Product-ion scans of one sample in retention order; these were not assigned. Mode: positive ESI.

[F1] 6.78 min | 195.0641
<mz_array>138.0355 195.0647 110.0363 123.0107 83.0205 139.0383</mz_array>
<intensity_array>100 32 27 16 7 5</intensity_array>

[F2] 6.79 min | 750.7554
<mz_array>750.7548 685.4523 713.9858 714.4836 746.8453 725.4954 728.7439 714.7385 228.9622 749.1709 700.4853 747.5076 725.8303 700.1468</mz_array>
<intensity_array>100 8 8 8 8 8 7 6 6 6 6 5 5 5</intensity_array>

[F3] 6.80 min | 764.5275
<mz_array>764.5266 745.1800 744.8441 745.5128 761.7604 762.0089 762.2610 745.8474 761.5062 750.7583 762.5095 746.1823 762.7645 751.0034</mz_array>
<intensity_array>100 20 17 13 9 8 6 6 5 3 2 2 2 2</intensity_array>

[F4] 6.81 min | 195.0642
<mz_array>138.0350 195.0624 110.0365 123.0087 139.0380 83.0210 111.0196 154.0480</mz_array>
<intensity_array>100 33 25 17 6 6 4 3</intensity_array>

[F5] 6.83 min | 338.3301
<mz_array>104.9562 186.9689 176.0399 93.0309 185.8629 109.0693 175.0058 172.9524 149.1035 336.1851 284.2746 163.1193 176.9865 90.9379</mz_array>
<intensity_array>100 15 13 10 8 7 7 7 6 6 6 6 5 5</intensity_array>

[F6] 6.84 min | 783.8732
<mz_array>764.5261 783.8751 764.1919 764.8598 765.1964 765.5245 739.9953 763.5139 739.7490 750.7547 751.0053 763.8568 745.5153 740.5014</mz_array>
<intensity_array>100 93 83 50 27 16 15 13 13 12 11 11 10 10</intensity_array>

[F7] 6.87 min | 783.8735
<mz_array>783.8752 764.5275 764.1923 764.8577 765.1954 765.5270 739.7460 751.0047 750.7512 740.0005 740.2474 744.8478 780.2112 763.8549</mz_array>
<intensity_array>100 85 79 41 23 15 11 10 10 10 9 9 9 8</intensity_array>

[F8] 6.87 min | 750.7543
<mz_array>750.7537 714.4795 685.4388 749.1807 519.2553 714.2297 725.8303 725.5046 746.8537 747.1908 739.7426 729.2247 520.2631 747.4753</mz_array>
<intensity_array>100 10 7 7 7 6 6 5 4 4 4 4 4 4</intensity_array>

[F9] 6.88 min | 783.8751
<mz_array>783.8740 764.5266 764.1928 764.8599 765.1956 763.8571 739.7427 765.5234 740.0017 750.7544 763.5120 745.1777 739.4929 750.5030</mz_array>
<intensity_array>100 86 72 47 21 17 15 14 11 10 10 9 8 8</intensity_array>

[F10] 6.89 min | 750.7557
<mz_array>750.7536 519.2582 748.8371 749.1733 661.4522 747.2473 685.4343 714.2374 700.8152 726.4944 700.1498 447.2854 739.7404 228.9636</mz_array>
<intensity_array>100 8 7 7 7 7 7 7 6 5 5 5 5 4</intensity_array>

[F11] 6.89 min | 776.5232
<mz_array>776.5203 745.5128 745.1791 745.8484 773.8557 773.5222 774.1931 739.7512 744.8394 739.9947 754.5104 765.2667 740.2504 746.1796</mz_array>
<intensity_array>100 65 56 51 37 31 29 24 22 16 16 16 14 14</intensity_array>

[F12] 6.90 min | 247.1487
<mz_array>124.0543 148.0583 184.8651 165.0871 125.0570 107.0237 83.0186 206.1208 80.9113</mz_array>
<intensity_array>100 21 11 8 8 6 6 3 3</intensity_array>

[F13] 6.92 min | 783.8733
<mz_array>783.8741 764.1920 764.5269 764.8617 765.1964 739.7472 765.5277 763.8548 739.9966 750.7531 739.4965 780.2122 751.0073 751.2574</mz_array>
<intensity_array>100 77 69 40 18 15 15 13 12 10 9 8 8 8</intensity_array>

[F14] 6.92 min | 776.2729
<mz_array>776.2725 745.1785 745.5140 745.8478 773.8567 773.5246 739.7455 774.1926 746.1851 739.4991 744.8384 739.9956 740.2482 774.5309</mz_array>
<intensity_array>100 69 69 34 33 29 22 19 15 14 14 13 12 11</intensity_array>

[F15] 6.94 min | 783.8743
<mz_array>783.8743 764.1934 764.5286 764.8615 765.1958 765.5247 739.7442 780.2056 751.0058 739.9979 739.4947 763.8557 740.2481 765.2623</mz_array>
<intensity_array>100 61 58 34 21 10 9 8 8 8 7 7 6 6</intensity_array>

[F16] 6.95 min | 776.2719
<mz_array>776.2695 745.1802 745.5141 773.8575 774.1907 745.8499 773.5260 744.8428 739.7528 774.5240 740.2432 739.9921 762.0093 773.0115</mz_array>
<intensity_array>100 64 62 31 29 27 26 24 16 14 11 10 10 9</intensity_array>

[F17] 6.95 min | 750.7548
<mz_array>750.7545 685.4417 739.5063 714.2314 700.4804 729.2368 519.2596 700.8170 747.1832 707.4800 748.8530 728.9908 714.4811 725.8313</mz_array>
<intensity_array>100 21 13 12 11 10 9 8 8 8 8 8 7 7</intensity_array>

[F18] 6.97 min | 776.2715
<mz_array>776.2697 745.1805 745.5117 773.8583 745.8519 773.5243 774.1903 774.5246 739.7440 744.8488 740.2552 740.0020 754.5148 746.1818</mz_array>
<intensity_array>100 57 57 37 25 25 24 21 19 15 12 11 11 9</intensity_array>

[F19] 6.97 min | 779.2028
<mz_array>776.2691 776.5234 779.2014 776.7728 776.0186 777.0252 777.2723 764.1876 764.5264 764.8634 739.9966 739.7440 740.2488 739.4944</mz_array>
<intensity_array>100 96 82 66 63 38 23 23 20 16 14 12 11 11</intensity_array>

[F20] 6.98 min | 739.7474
<mz_array>739.7455 680.8013 681.4688 184.8630 681.1351 736.4927 621.4232 438.2802 519.2654 467.3032 736.2373 612.4183 737.5045 186.0978</mz_array>
<intensity_array>100 17 16 15 15 14 12 12 11 10 10 9 9 9</intensity_array>

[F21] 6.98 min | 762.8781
<mz_array>745.1782 744.8427 745.5136 739.7424 739.9994 714.4799 745.8397 438.2787 175.1078 685.4391 750.9982 714.2295 496.3258 583.3896</mz_array>
<intensity_array>100 94 73 30 21 21 20 18 17 17 15 13 12 12</intensity_array>

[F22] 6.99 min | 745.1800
<mz_array>745.1788 743.4962 743.2586 728.4930 725.4889 700.4804 725.2401 447.2867 728.9849 729.2324 728.7433 703.4698 409.2574 743.0830</mz_array>
<intensity_array>100 2 2 2 1 1 1 1 1 1 1 1 1 1</intensity_array>

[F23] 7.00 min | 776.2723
<mz_array>776.2703 773.5285 745.5117 745.1790 773.8543 745.8529 774.1975 774.5248 739.9954 739.7418 740.2434 746.1841 744.8372 728.9948</mz_array>
<intensity_array>100 40 40 38 27 22 22 19 17 16 14 12 9 7</intensity_array>

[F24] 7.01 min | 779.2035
<mz_array>779.2039 776.2710 776.5214 776.7717 776.0215 777.0258 764.1916 764.5257 777.2769 739.7491 740.0029 764.8625 777.5253 740.2505</mz_array>
<intensity_array>100 97 86 68 53 37 26 24 17 14 14 12 11 11</intensity_array>

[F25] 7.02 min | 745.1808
<mz_array>745.1795 728.7405 743.5013 729.4963 743.2454 700.1462 728.9902 729.2313 184.8635 703.2344 743.0037 714.4701 728.4889 194.9808</mz_array>
<intensity_array>100 2 2 2 2 1 1 1 1 1 1 1 1 1</intensity_array>

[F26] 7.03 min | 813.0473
<mz_array>764.5273 764.1919 764.8613 813.0432 765.1962 783.8751 765.5253 776.2739 783.5393 784.2115 765.2625 776.7753 776.5245 776.0227</mz_array>
<intensity_array>100 81 67 37 25 19 19 15 15 13 12 11 11 8</intensity_array>

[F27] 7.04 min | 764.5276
<mz_array>764.5277 744.8438 745.1813 761.7581 745.5154 762.2620 685.4354 762.0082 745.8466 467.3033 750.7547 762.5081 389.2461 761.5151</mz_array>
<intensity_array>100 4 3 2 2 2 2 2 1 1 1 1 1 1</intensity_array>

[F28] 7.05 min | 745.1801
<mz_array>745.1799 743.4988 743.2445 742.6834 728.9923 719.8286 700.1462 728.7390 729.4917 714.2306 184.8649 729.2409 700.8138 117.0557</mz_array>
<intensity_array>100 4 3 2 2 2 2 2 2 2 2 2 2 1</intensity_array>

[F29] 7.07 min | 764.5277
<mz_array>764.5273 744.8444 745.1791 762.0131 761.7581 745.5128 685.4435 750.7542 762.2623 761.5153 496.3275 751.0019 525.3447 467.3055</mz_array>
<intensity_array>100 3 3 2 2 1 1 1 1 1 1 1 1 1</intensity_array>

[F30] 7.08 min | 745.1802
<mz_array>745.1791 743.5009 743.0002 700.4807 728.7454 703.2244 702.9612 719.4886 725.2318 742.4872 700.1378 728.4901 700.8206 743.2446</mz_array>
<intensity_array>100 3 2 2 2 2 2 2 2 2 1 1 1 1</intensity_array>

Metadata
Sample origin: Paenibacillus
MS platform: impact HD
Sample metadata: time: 96 h; medium: Nutrient Broth; material: bacterial culture extract
Title: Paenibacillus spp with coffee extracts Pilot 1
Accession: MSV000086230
